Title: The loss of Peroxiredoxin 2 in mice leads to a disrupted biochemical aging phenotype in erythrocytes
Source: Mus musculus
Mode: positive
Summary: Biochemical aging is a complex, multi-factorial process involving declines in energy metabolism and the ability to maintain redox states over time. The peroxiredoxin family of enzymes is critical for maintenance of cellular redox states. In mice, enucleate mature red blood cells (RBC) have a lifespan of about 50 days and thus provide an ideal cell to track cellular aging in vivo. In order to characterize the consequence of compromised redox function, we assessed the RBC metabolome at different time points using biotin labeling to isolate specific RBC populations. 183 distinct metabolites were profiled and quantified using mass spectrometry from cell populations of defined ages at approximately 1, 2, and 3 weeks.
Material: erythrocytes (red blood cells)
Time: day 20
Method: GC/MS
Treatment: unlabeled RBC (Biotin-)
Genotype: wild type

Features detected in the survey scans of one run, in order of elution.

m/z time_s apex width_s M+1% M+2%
415.1 940 9.2e4 6 - -
251.0 940 7.8e4 6 - -
402.3 940 6.3e4 2 - -
179.1 940 6.3e4 2 - -
429.1 940 1.8e5 5 - -
355.3 940 1.4e5 1 - -
264.9 940 1.4e5 2 - -
71.1 940 6.5e4 2 - -
205.4 940 1.5e5 2 - -
222.1 940 9.1e4 1 - -
203.8 940 6.4e4 3 - -
116.7 941 6.2e4 3 - -
117.1 941 9.9e4 3 - -
324.7 941 9.7e4 2 - -
329.0 941 7.6e4 2 - -
115.1 941 7.0e4 1 - -
326.2 941 7.9e4 5 - -
283.1 941 2.1e5 2 - -
356.2 941 6.6e4 1 - -
195.0 941 6.3e4 2 - -
210.1 942 6.9e4 3 - -
149.1 942 9.4e4 6 - -
145.3 942 8.7e4 3 - -
280.2 942 8.4e4 2 - -
399.3 942 6.8e4 1 - -
78.1 942 7.8e4 3 - -
355.2 943 1.8e5 3 - -
72.1 943 1.6e5 1 - -
265.1 943 1.3e5 4 - -
311.3 943 1.1e5 2 - -
96.9 943 7.4e4 1 - -
250.7 943 9.4e4 2 - -
279.1 943 8.2e4 1 - -
133.4 943 7.3e4 2 - -
76.9 943 6.9e4 3 - -
190.2 943 8.8e4 2 - -
203.3 944 6.4e4 3 - -
205.0 944 1.2e5 4 - -
204.4 944 8.0e4 2 - -
206.2 944 2.8e5 2 - -
